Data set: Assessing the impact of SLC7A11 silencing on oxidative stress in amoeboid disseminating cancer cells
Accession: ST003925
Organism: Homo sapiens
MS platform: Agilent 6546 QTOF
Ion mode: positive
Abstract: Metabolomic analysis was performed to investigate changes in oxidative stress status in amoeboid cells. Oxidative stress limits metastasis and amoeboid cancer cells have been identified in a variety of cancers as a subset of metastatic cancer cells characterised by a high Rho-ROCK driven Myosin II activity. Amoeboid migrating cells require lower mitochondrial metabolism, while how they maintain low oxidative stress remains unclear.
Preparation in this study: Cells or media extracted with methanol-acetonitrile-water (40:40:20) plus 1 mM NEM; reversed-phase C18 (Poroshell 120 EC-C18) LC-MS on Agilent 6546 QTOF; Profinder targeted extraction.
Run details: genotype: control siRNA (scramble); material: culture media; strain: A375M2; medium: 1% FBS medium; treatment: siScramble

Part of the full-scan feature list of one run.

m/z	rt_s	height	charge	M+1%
761.971	430	5.9e3	-	-
144.101	431	2.9e4	-	-
355.141	431	2.4e4	1	30
110.974	431	1.2e4	-	-
200.075	431	7.0e3	-	-
799.911	431	6.5e3	-	-
670.107	431	5.6e3	-	-
481.002	432	2.6e4	-	-
527.162	432	2.4e4	1	29
511.193	432	2.3e4	1	26
549.144	432	2.0e4	1	28
703.125	432	1.9e4	1	31
725.105	432	1.8e4	-	-
354.148	432	1.7e4	-	-
656.964	432	1.6e4	-	-
483.137	432	1.5e4	-	-
283.067	432	1.4e4	-	-
793.245	432	1.3e4	-	-
747.087	432	1.3e4	-	-
418.877	432	1.2e4	-	-
269.108	432	1.1e4	-	-
658.255	432	1.1e4	-	-
545.245	432	9.6e3	-	-
815.230	432	9.5e3	-	-
246.125	432	9.4e3	-	-
440.859	432	9.1e3	-	-
436.976	432	8.1e3	-	-
432.235	432	7.8e3	-	-
414.152	432	7.0e3	-	-
528.163	432	6.6e3	-	-
305.048	432	5.9e3	-	-
467.158	432	5.7e3	-	-
183.121	432	5.6e3	-	-
326.130	433	3.9e4	1	23
256.164	433	2.9e4	1	13
201.111	433	2.0e4	-	-
249.082	433	2.0e4	-	-
555.158	433	2.0e4	1	38
771.266	433	2.0e4	1	38
396.895	433	1.6e4	-	-
465.033	433	1.5e4	-	-
309.153	433	1.4e4	-	-
574.120	433	1.4e4	-	-
423.134	433	1.4e4	1	37
533.172	433	1.2e4	1	35
799.259	433	9.9e3	-	-
352.145	433	9.3e3	-	-
678.946	433	8.3e3	-	-
502.983	433	7.4e3	-	-
307.063	433	7.3e3	-	-
753.098	433	7.2e3	1	42
700.926	433	6.9e3	-	-
1013.170	433	5.8e3	-	-
239.032	434	2.5e4	-	-
304.148	434	1.5e4	-	-
327.114	434	1.5e4	-	-
258.142	434	1.1e4	-	-
374.913	434	1.1e4	-	-
433.166	434	1.0e4	1	30
513.159	434	6.2e3	-	-
175.085	435	2.4e4	1	19
221.090	435	1.7e4	-	-
157.075	435	1.5e4	-	-
158.128	435	1.2e4	-	-
508.998	435	1.1e4	-	-
529.124	435	9.1e3	-	-
511.130	435	8.5e3	-	-
539.180	435	7.0e3	-	-
229.106	435	6.7e3	-	-
266.110	435	6.3e3	-	-
294.139	435	6.3e3	-	-
193.096	436	3.9e4	1	14
487.015	436	3.4e4	1	16
262.163	436	2.7e4	-	-
212.109	436	1.8e4	-	-
317.070	436	1.7e4	-	-
311.053	436	1.6e4	-	-
583.151	436	1.4e4	-	-
731.119	436	1.3e4	1	27
662.977	436	1.3e4	-	-
182.043	436	1.0e4	-	-
493.031	436	9.2e3	-	-
471.039	436	8.1e3	-	-
231.060	436	6.7e3	-	-
684.959	436	6.6e3	-	-
204.065	436	5.8e3	-	-
231.132	437	3.4e4	-	-
123.078	437	3.1e4	-	-
232.042	437	2.9e4	1	16
170.091	437	1.8e4	-	-
190.069	437	1.6e4	-	-
185.044	437	1.3e4	-	-
144.064	437	9.8e3	-	-
237.120	437	8.9e3	-	-
158.080	437	8.8e3	-	-
557.119	437	8.5e3	-	-
155.116	437	7.9e3	-	-
213.085	437	7.6e3	-	-
168.083	437	7.4e3	-	-
564.009	437	6.3e3	-	-
